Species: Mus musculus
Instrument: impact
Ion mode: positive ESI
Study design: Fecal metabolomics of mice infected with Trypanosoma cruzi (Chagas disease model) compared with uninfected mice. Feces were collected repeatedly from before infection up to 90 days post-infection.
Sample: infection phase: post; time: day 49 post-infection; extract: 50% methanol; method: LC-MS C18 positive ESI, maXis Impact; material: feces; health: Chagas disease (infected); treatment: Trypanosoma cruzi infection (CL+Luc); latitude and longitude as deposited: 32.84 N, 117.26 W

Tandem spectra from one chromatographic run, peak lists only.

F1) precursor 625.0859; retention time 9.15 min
m/z (Th), Abundance
99.087, 13
117.097, 34
133.092, 20
157.125, 14
175.138, 26
186.128, 13
233.180, 13
313.202, 17
319.174, 17
331.211, 18
371.243, 15
374.231, 14
377.217, 20
380.249, 12
389.255, 46
403.254, 16
432.272, 20
433.278, 16
435.260, 15
447.296, 49
448.296, 16
461.293, 22
490.315, 16
493.299, 13
505.336, 41
519.334, 15
548.357, 12
563.376, 29
609.381, 21
621.420, 23
622.030, 15
625.085, 999

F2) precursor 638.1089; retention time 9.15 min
m/z (Th), Abundance
99.087, 123
117.096, 271
133.090, 86
157.128, 109
175.138, 230
186.129, 86
233.179, 113
305.161, 94
313.201, 144
331.211, 100
363.201, 113
367.223, 87
371.243, 104
389.256, 326
396.242, 113
425.265, 109
447.294, 347
454.286, 95
479.286, 100
483.306, 93
505.336, 289
537.324, 100
563.378, 235
595.368, 144
621.419, 234
634.416, 488
634.751, 999
635.087, 725
635.416, 418
635.662, 158
635.911, 137

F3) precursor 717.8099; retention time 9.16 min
m/z (Th), Abundance
87.051, 22
99.086, 25
115.082, 25
117.096, 45
133.092, 38
144.082, 17
157.129, 27
166.094, 16
175.138, 39
177.117, 21
233.179, 20
389.253, 27
433.274, 16
447.293, 32
484.299, 21
491.312, 19
505.334, 27
513.322, 14
542.338, 15
549.353, 20
563.373, 22
607.404, 14
621.417, 28
651.430, 16
655.394, 16
665.448, 17
679.460, 23
709.469, 13
714.447, 13
717.811, 999

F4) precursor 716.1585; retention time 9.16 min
m/z (Th), Abundance
87.051, 154
89.065, 75
99.086, 149
115.080, 135
117.096, 246
133.091, 236
144.082, 88
157.127, 160
175.138, 213
177.118, 135
233.181, 108
389.251, 155
426.256, 77
433.279, 100
447.293, 188
455.277, 86
481.264, 77
484.295, 82
491.315, 108
505.337, 172
539.302, 83
549.359, 118
563.377, 172
607.406, 92
621.420, 154
651.430, 84
655.386, 81
665.443, 85
679.457, 134
712.132, 96
712.467, 950
712.803, 999
713.135, 820
713.469, 393
713.804, 128
714.132, 75

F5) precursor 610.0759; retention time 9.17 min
m/z (Th), Abundance
89.066, 15
117.097, 33
133.092, 12
157.127, 12
175.138, 26
177.116, 16
233.178, 14
313.202, 23
331.213, 20
333.192, 15
371.244, 16
380.246, 13
381.240, 17
389.254, 48
391.232, 22
409.269, 11
410.260, 21
439.282, 27
447.295, 63
449.276, 16
468.301, 21
497.324, 14
505.335, 41
506.340, 12
507.315, 17
526.346, 12
555.367, 12
563.378, 37
565.359, 13
610.075, 999

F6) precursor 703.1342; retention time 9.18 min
m/z (Th), Abundance
87.050, 16
89.066, 14
99.087, 16
115.081, 13
117.097, 38
133.092, 34
144.082, 12
157.128, 22
166.095, 13
175.138, 31
177.118, 15
233.180, 17
313.203, 15
389.251, 28
433.271, 19
447.292, 30
462.288, 14
463.288, 13
476.301, 13
477.303, 14
491.310, 25
505.332, 34
549.354, 15
563.377, 27
607.400, 16
621.419, 22
665.436, 15
669.405, 18
679.454, 22
703.134, 999

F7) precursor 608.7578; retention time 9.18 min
m/z (Th), Abundance
117.097, 343
133.091, 153
157.128, 170
175.138, 303
177.118, 137
186.129, 204
313.203, 229
331.214, 204
333.190, 174
371.244, 135
380.250, 165
389.254, 540
390.258, 135
391.233, 236
409.270, 142
410.262, 211
438.289, 138
439.281, 224
447.297, 594
448.299, 163
449.272, 189
468.300, 225
468.804, 137
497.322, 185
505.336, 492
507.316, 157
563.379, 392
565.358, 203
605.067, 181
605.401, 999
605.736, 646
606.070, 215
606.399, 136

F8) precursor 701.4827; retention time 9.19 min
m/z (Th), Abundance
87.050, 95
89.066, 83
99.086, 136
115.081, 89
117.097, 297
133.091, 156
144.083, 96
157.127, 140
175.137, 167
177.117, 114
233.180, 101
389.251, 201
404.241, 84
433.273, 109
437.238, 138
447.295, 236
491.313, 124
505.334, 252
520.322, 87
549.350, 108
563.375, 158
607.398, 93
611.366, 96
621.420, 154
665.437, 102
669.407, 102
679.460, 161
697.791, 594
698.126, 909
698.457, 999
698.795, 392
698.955, 192
699.133, 155
699.461, 196

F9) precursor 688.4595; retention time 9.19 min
m/z (Th), Abundance
89.067, 12
99.086, 19
117.096, 31
133.092, 28
157.127, 15
175.137, 21
177.117, 15
313.203, 13
349.186, 12
361.223, 14
389.253, 20
393.213, 17
417.268, 14
419.266, 15
439.282, 12
440.269, 13
447.294, 31
454.285, 14
463.288, 13
491.320, 13
505.334, 30
563.378, 21
621.418, 20
625.380, 15
637.415, 12
651.426, 13
665.444, 13
679.461, 19
683.420, 12
688.459, 999

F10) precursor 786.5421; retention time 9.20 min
m/z (Th), Abundance
81.038, 6
99.087, 15
115.081, 10
117.096, 38
157.108, 21
157.127, 15
175.138, 29
186.129, 22
215.150, 11
233.179, 17
244.171, 8
273.190, 6
313.203, 12
331.214, 16
371.245, 9
389.255, 42
390.256, 8
429.286, 6
447.295, 56
448.300, 13
503.322, 7
505.336, 54
506.339, 13
561.362, 8
563.378, 47
564.383, 16
619.404, 6
621.418, 38
622.424, 14
679.462, 37
680.465, 14
732.492, 6
737.504, 28
738.509, 11
766.508, 8
786.543, 999

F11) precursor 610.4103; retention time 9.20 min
m/z (Th), Abundance
117.097, 34
157.127, 12
175.138, 28
233.178, 16
313.202, 18
331.212, 15
333.190, 14
371.244, 18
380.247, 13
381.240, 20
389.254, 61
390.258, 13
391.233, 19
409.271, 15
410.259, 20
439.282, 24
447.296, 55
448.300, 17
449.275, 19
468.305, 26
497.323, 19
505.336, 51
506.338, 13
507.318, 15
526.342, 15
563.381, 32
565.355, 19
610.410, 999

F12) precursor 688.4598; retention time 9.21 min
m/z (Th), Abundance
89.066, 14
115.081, 13
117.096, 42
133.091, 29
144.083, 13
157.127, 16
175.137, 29
177.117, 13
331.212, 13
382.230, 16
389.254, 40
393.212, 23
411.250, 19
440.268, 15
447.294, 49
451.253, 14
469.293, 21
498.313, 20
505.333, 46
509.295, 13
527.333, 16
556.352, 16
563.377, 40
585.376, 16
621.422, 36
622.423, 13
625.381, 15
679.462, 26
683.419, 27
688.459, 999

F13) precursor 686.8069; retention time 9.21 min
m/z (Th), Abundance
99.086, 167
115.081, 119
117.097, 371
133.091, 179
157.128, 157
175.138, 298
233.179, 122
331.213, 117
389.253, 282
393.212, 166
411.251, 110
440.270, 97
447.295, 376
469.292, 126
498.311, 115
505.333, 314
509.294, 100
527.332, 122
556.355, 129
556.857, 101
563.379, 280
567.335, 102
621.419, 226
622.427, 95
625.380, 145
679.461, 183
683.116, 552
683.448, 999
683.785, 777
684.119, 307
684.452, 209
684.713, 97

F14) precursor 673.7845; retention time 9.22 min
m/z (Th), Abundance
89.066, 12
99.087, 16
115.081, 13
117.097, 31
133.091, 28
157.127, 12
175.138, 28
233.181, 14
313.202, 15
331.210, 13
349.186, 20
389.248, 32
418.256, 15
419.263, 12
433.279, 16
447.292, 49
476.300, 15
505.331, 41
534.340, 12
563.374, 34
593.387, 16
607.401, 12
621.417, 24
639.397, 16
651.431, 12
671.936, 19
672.185, 23
673.783, 999

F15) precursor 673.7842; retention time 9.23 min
m/z (Th), Abundance
89.066, 14
99.087, 17
115.082, 16
117.097, 36
133.092, 26
157.128, 17
175.138, 24
177.118, 16
233.179, 17
313.201, 14
331.211, 17
349.187, 22
389.251, 43
418.257, 19
433.279, 15
447.293, 65
448.297, 14
476.298, 18
491.321, 13
505.331, 49
506.340, 14
534.343, 16
563.374, 41
581.351, 14
621.420, 36
622.424, 14
639.396, 22
671.939, 15
672.188, 18
673.785, 999

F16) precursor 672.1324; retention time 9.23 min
m/z (Th), Abundance
87.051, 111
99.086, 129
115.081, 161
117.097, 368
133.092, 176
144.084, 116
175.138, 247
233.180, 118
349.187, 210
389.251, 308
407.229, 134
418.256, 124
419.263, 111
433.281, 111
447.292, 478
448.297, 114
476.299, 118
505.333, 340
506.338, 113
534.339, 140
563.375, 381
564.381, 133
581.355, 123
621.419, 286
622.423, 114
639.393, 159
668.440, 511
668.776, 999
669.110, 807
669.443, 376
669.780, 130

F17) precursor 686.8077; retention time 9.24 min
m/z (Th), Abundance
99.087, 107
115.081, 118
117.097, 307
133.092, 124
157.128, 130
175.138, 229
233.180, 121
313.202, 93
331.213, 116
371.243, 120
382.228, 96
389.253, 243
393.214, 180
411.250, 103
440.270, 91
447.296, 305
469.291, 124
498.312, 133
505.336, 254
509.295, 88
527.334, 117
556.351, 100
563.377, 257
567.336, 100
585.376, 90
621.421, 241
625.377, 127
679.461, 187
683.116, 535
683.447, 999
683.785, 742
684.122, 240
684.457, 190
684.969, 86

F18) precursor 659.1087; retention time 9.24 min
m/z (Th), Abundance
87.051, 12
89.066, 17
99.087, 16
117.097, 31
133.092, 16
157.110, 13
157.128, 14
175.138, 25
177.118, 12
233.179, 14
313.201, 12
331.214, 13
363.202, 16
367.224, 13
371.246, 12
389.255, 30
396.247, 14
403.252, 12
421.243, 13
425.266, 19
433.279, 14
447.295, 40
454.286, 20
479.283, 13
483.308, 12
491.321, 14
505.337, 35
512.327, 14
541.346, 12
563.379, 31
595.372, 15
621.421, 28
653.408, 22
659.109, 999

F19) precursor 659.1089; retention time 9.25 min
m/z (Th), Abundance
99.087, 17
117.097, 39
133.091, 17
157.127, 14
175.139, 24
233.179, 16
305.161, 14
313.201, 23
331.211, 17
363.202, 19
371.243, 16
380.249, 14
389.253, 36
396.245, 15
409.270, 17
425.266, 20
433.280, 14
447.295, 50
454.288, 26
483.308, 23
483.810, 12
505.337, 43
512.328, 20
537.325, 15
541.350, 13
563.379, 35
564.385, 13
595.368, 18
621.420, 28
653.409, 20
659.109, 999

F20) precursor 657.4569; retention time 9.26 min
m/z (Th), Abundance
99.086, 160
117.097, 379
133.091, 206
157.109, 130
157.127, 141
175.138, 252
233.181, 170
305.162, 127
313.203, 131
331.214, 159
363.204, 165
371.244, 124
389.254, 428
396.244, 170
421.243, 190
425.265, 160
425.767, 123
433.279, 135
447.296, 509
454.285, 140
483.307, 145
505.337, 432
512.327, 184
537.327, 150
541.350, 129
563.380, 381
595.367, 179
621.419, 285
653.412, 226
653.764, 332
654.100, 999
654.432, 909
654.771, 289
655.102, 124

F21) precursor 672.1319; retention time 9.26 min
m/z (Th), Abundance
99.086, 119
117.097, 309
133.092, 99
157.110, 93
157.128, 127
175.137, 260
233.177, 97
313.202, 109
331.213, 133
349.189, 156
389.251, 325
407.229, 128
418.257, 97
447.291, 439
448.298, 84
465.270, 94
476.302, 127
505.332, 343
505.823, 90
506.339, 84
523.310, 102
534.341, 104
563.377, 324
581.350, 111
621.416, 238
639.393, 177
668.440, 697
668.775, 999
669.109, 693
669.442, 350
669.778, 113

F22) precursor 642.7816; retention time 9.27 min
m/z (Th), Abundance
99.087, 121
117.097, 342
133.092, 130
157.129, 142
175.138, 256
233.180, 135
313.204, 147
319.176, 118
331.212, 130
377.217, 166
389.254, 325
390.259, 115
403.251, 130
409.270, 125
432.276, 127
433.277, 132
435.260, 144
447.296, 428
448.300, 118
461.294, 138
491.321, 117
493.298, 112
505.337, 369
519.336, 114
551.345, 150
563.379, 273
609.385, 144
621.420, 244
639.087, 195
639.166, 143
639.425, 999
639.670, 192
639.760, 709
639.921, 126
640.094, 315
640.425, 196

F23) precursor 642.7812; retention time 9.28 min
m/z (Th), Abundance
117.096, 305
133.091, 163
157.127, 130
175.138, 213
233.179, 131
313.202, 115
319.177, 117
331.211, 113
371.245, 136
374.232, 105
377.217, 144
380.250, 103
389.254, 332
403.252, 127
432.272, 168
435.257, 163
447.295, 475
461.292, 154
490.316, 155
493.300, 100
505.336, 388
519.337, 141
549.360, 102
551.342, 181
563.377, 296
609.383, 178
621.420, 239
639.089, 377
639.423, 999
639.671, 122
639.759, 589
640.093, 231
640.424, 172

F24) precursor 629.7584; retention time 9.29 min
m/z (Th), Abundance
99.087, 14
115.081, 11
117.096, 35
133.091, 13
157.127, 13
175.138, 24
186.129, 13
313.203, 19
333.193, 13
389.253, 44
391.236, 18
409.266, 14
410.262, 20
439.282, 18
447.295, 48
449.274, 18
468.302, 17
497.322, 16
505.337, 39
506.341, 12
507.313, 12
563.379, 27
565.359, 15
621.421, 26
622.424, 12
623.398, 20
627.911, 59
628.161, 73
629.758, 999

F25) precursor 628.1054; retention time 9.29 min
m/z (Th), Abundance
117.097, 537
133.092, 178
157.111, 195
157.128, 230
175.138, 283
233.179, 200
313.203, 196
331.214, 175
371.242, 199
380.248, 181
389.253, 460
391.232, 231
410.260, 195
439.281, 279
447.296, 597
448.299, 184
449.276, 187
468.304, 222
497.323, 220
505.336, 506
507.314, 209
563.377, 374
565.359, 221
621.419, 336
623.399, 315
624.412, 227
624.749, 999
625.085, 907
625.417, 505
625.754, 251

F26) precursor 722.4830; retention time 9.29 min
m/z (Th), Abundance
87.051, 20
89.066, 18
99.087, 29
115.081, 18
117.097, 41
133.091, 37
157.127, 25
175.139, 22
177.118, 29
233.179, 15
375.237, 14
389.249, 23
433.272, 17
447.291, 30
477.306, 14
483.307, 16
491.315, 22
505.330, 27
535.348, 18
549.348, 18
563.375, 25
579.373, 16
607.398, 18
621.413, 15
651.431, 19
665.443, 17
679.456, 16
695.456, 15
697.437, 15
709.471, 17
722.482, 999

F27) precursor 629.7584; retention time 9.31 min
m/z (Th), Abundance
89.066, 12
117.097, 34
133.091, 13
157.127, 13
175.138, 23
313.203, 20
331.214, 18
333.192, 17
371.244, 14
380.250, 17
381.239, 16
389.254, 50
391.235, 20
409.272, 17
410.263, 19
439.283, 20
447.296, 57
448.298, 13
449.273, 19
468.303, 23
497.324, 20
505.338, 43
506.338, 13
507.318, 14
526.344, 18
563.379, 33
565.360, 16
621.419, 30
622.421, 15
623.399, 26
627.910, 31
628.162, 33
629.758, 999

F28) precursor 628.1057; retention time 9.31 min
m/z (Th), Abundance
117.097, 410
175.138, 333
233.179, 202
313.202, 176
331.213, 187
333.191, 155
371.244, 133
381.240, 156
389.254, 484
391.231, 227
409.270, 177
410.261, 149
438.290, 142
439.280, 221
447.295, 631
448.299, 168
449.277, 211
468.304, 181
497.325, 186
505.337, 452
507.319, 167
526.343, 151
563.378, 396
565.358, 194
621.421, 332
622.422, 141
623.399, 289
624.411, 346
624.750, 999
625.085, 777
625.416, 335

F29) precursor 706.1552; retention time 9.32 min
m/z (Th), Abundance
87.050, 94
89.066, 116
99.086, 192
115.081, 130
117.097, 386
133.092, 196
157.128, 184
175.138, 238
177.117, 131
233.180, 119
363.202, 91
389.250, 128
393.213, 89
419.263, 109
433.282, 106
446.293, 95
447.294, 194
477.309, 130
505.336, 155
563.378, 118
621.421, 135
651.431, 93
679.464, 94
681.438, 112
683.419, 97
695.453, 115
702.462, 455
702.800, 999
703.134, 840
703.467, 460
703.801, 244

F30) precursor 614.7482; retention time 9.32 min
m/z (Th), Abundance
99.087, 13
117.097, 34
133.091, 15
157.129, 13
175.138, 32
233.178, 11
313.202, 17
331.212, 17
359.227, 11
371.244, 16
380.249, 12
388.247, 16
389.254, 43
405.248, 20
417.267, 13
446.289, 28
447.295, 50
448.301, 13
463.292, 20
475.307, 19
504.333, 19
505.338, 37
521.330, 12
533.348, 12
563.379, 28
579.372, 16
614.748, 999

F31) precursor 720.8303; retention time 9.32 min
m/z (Th), Abundance
87.050, 125
99.086, 124
115.081, 142
117.097, 394
133.092, 133
144.083, 110
157.128, 143
175.138, 324
233.180, 169
331.212, 108
389.253, 230
404.242, 153
433.268, 137
437.239, 162
447.294, 311
462.284, 109
491.313, 164
495.280, 124
505.337, 338
520.328, 150
549.348, 172
553.324, 127
563.380, 250
578.365, 114
607.394, 200
611.365, 151
621.422, 280
665.442, 154
669.404, 144
679.460, 227
716.805, 116
717.140, 824
717.475, 999
717.808, 722
718.143, 404
718.479, 161

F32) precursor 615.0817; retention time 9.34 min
m/z (Th), Abundance
117.096, 29
133.091, 15
157.127, 14
175.138, 19
186.129, 13
233.180, 12
313.202, 16
331.213, 19
347.207, 15
371.243, 12
380.250, 13
388.246, 18
389.253, 44
405.249, 25
409.268, 13
417.269, 19
438.292, 12
446.288, 20
447.295, 56
448.298, 15
463.289, 17
475.307, 19
475.812, 12
504.329, 17
505.336, 43
521.331, 13
533.349, 12
563.379, 33
579.372, 20
615.082, 999

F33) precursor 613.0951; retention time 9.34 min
m/z (Th), Abundance
117.096, 559
133.091, 255
157.127, 249
175.138, 420
186.128, 246
233.179, 283
313.203, 280
331.212, 251
347.206, 259
371.243, 258
388.246, 347
389.253, 813
405.248, 394
417.266, 454
429.286, 241
445.281, 244
446.289, 310
447.295, 999
448.298, 266
463.288, 372
475.307, 335
504.329, 241
505.336, 821
506.338, 239
521.332, 362
563.379, 681
579.369, 384
609.737, 363
610.075, 541
610.409, 496
610.744, 261

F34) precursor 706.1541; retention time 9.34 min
m/z (Th), Abundance
87.050, 125
99.086, 165
115.081, 169
117.097, 382
133.092, 171
157.127, 143
175.137, 323
177.117, 126
233.180, 125
331.212, 117
389.253, 254
393.211, 256
411.248, 141
433.277, 161
440.270, 154
447.293, 353
451.255, 130
469.290, 150
498.316, 156
505.334, 334
506.335, 115
527.336, 122
563.375, 267
567.339, 150
621.418, 310
625.379, 157
679.462, 289
683.422, 176
702.464, 620
702.796, 999
703.132, 815
703.469, 400
703.803, 166

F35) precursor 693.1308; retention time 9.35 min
m/z (Th), Abundance
89.066, 14
99.086, 18
115.081, 15
117.097, 38
133.091, 23
157.128, 20
175.138, 28
177.118, 16
233.180, 14
313.203, 15
349.189, 12
380.248, 12
389.251, 31
407.227, 12
418.259, 19
419.263, 12
431.282, 12
433.279, 15
447.293, 45
476.301, 19
477.308, 13
491.320, 13
505.333, 39
534.342, 14
563.375, 32
621.417, 27
639.396, 15
665.448, 12
679.459, 24
693.131, 999

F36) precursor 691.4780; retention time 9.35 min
m/z (Th), Abundance
89.065, 132
99.087, 169
115.080, 154
117.096, 428
133.090, 235
157.127, 200
175.138, 303
177.119, 141
233.181, 177
349.186, 156
389.251, 377
407.227, 158
418.257, 155
433.279, 117
447.292, 404
476.300, 141
477.304, 122
505.331, 379
534.343, 151
563.370, 327
581.354, 150
621.417, 204
639.393, 183
653.410, 119
679.459, 271
687.786, 560
688.122, 999
688.457, 965
688.792, 426
689.128, 190

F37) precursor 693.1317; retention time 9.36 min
m/z (Th), Abundance
99.087, 20
115.081, 20
117.097, 39
133.092, 24
157.126, 15
175.138, 28
177.118, 16
186.130, 18
233.179, 16
313.203, 16
331.211, 16
349.187, 22
371.244, 15
389.249, 43
407.228, 16
418.258, 20
433.279, 16
447.291, 58
476.301, 25
476.803, 14
491.320, 14
505.333, 55
534.341, 15
549.363, 17
563.377, 44
564.380, 17
592.384, 15
621.421, 38
622.420, 16
639.396, 18
679.461, 37
680.467, 14
693.132, 999

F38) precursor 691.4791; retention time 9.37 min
m/z (Th), Abundance
87.051, 105
99.086, 149
115.081, 145
117.097, 349
133.092, 217
157.128, 147
175.138, 276
233.180, 166
313.203, 119
331.212, 110
349.187, 162
360.215, 131
389.253, 309
407.228, 165
418.261, 109
447.293, 430
448.299, 105
476.299, 134
505.332, 380
506.336, 126
523.313, 114
534.340, 120
563.375, 303
581.352, 148
621.416, 258
639.396, 184
679.457, 271
680.463, 106
687.788, 560
688.123, 999
688.458, 728
688.792, 330
689.120, 132

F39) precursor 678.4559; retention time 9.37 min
m/z (Th), Abundance
99.087, 21
117.097, 39
133.091, 21
157.127, 14
175.138, 25
233.181, 13
313.202, 15
363.203, 13
380.248, 13
389.254, 33
409.267, 13
419.262, 13
425.267, 14
433.279, 15
447.295, 39
454.288, 14
483.309, 17
505.337, 29
512.330, 19
535.345, 13
541.351, 13
563.378, 28
595.370, 13
621.418, 28
651.432, 13
653.412, 18
667.424, 13
675.444, 35
675.695, 23
675.947, 26
676.190, 14
676.450, 13
678.456, 999

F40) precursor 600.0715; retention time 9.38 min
m/z (Th), Abundance
117.097, 25
175.137, 13
233.180, 10
313.204, 16
331.210, 12
361.222, 14
366.236, 8
371.245, 16
380.249, 9
389.252, 36
395.254, 11
409.270, 12
419.263, 25
424.276, 16
424.780, 11
438.287, 8
447.297, 42
448.301, 8
453.295, 17
453.796, 8
477.307, 15
482.319, 16
505.337, 28
506.338, 8
511.339, 13
535.346, 16
563.377, 23
564.380, 10
593.391, 18
600.072, 999
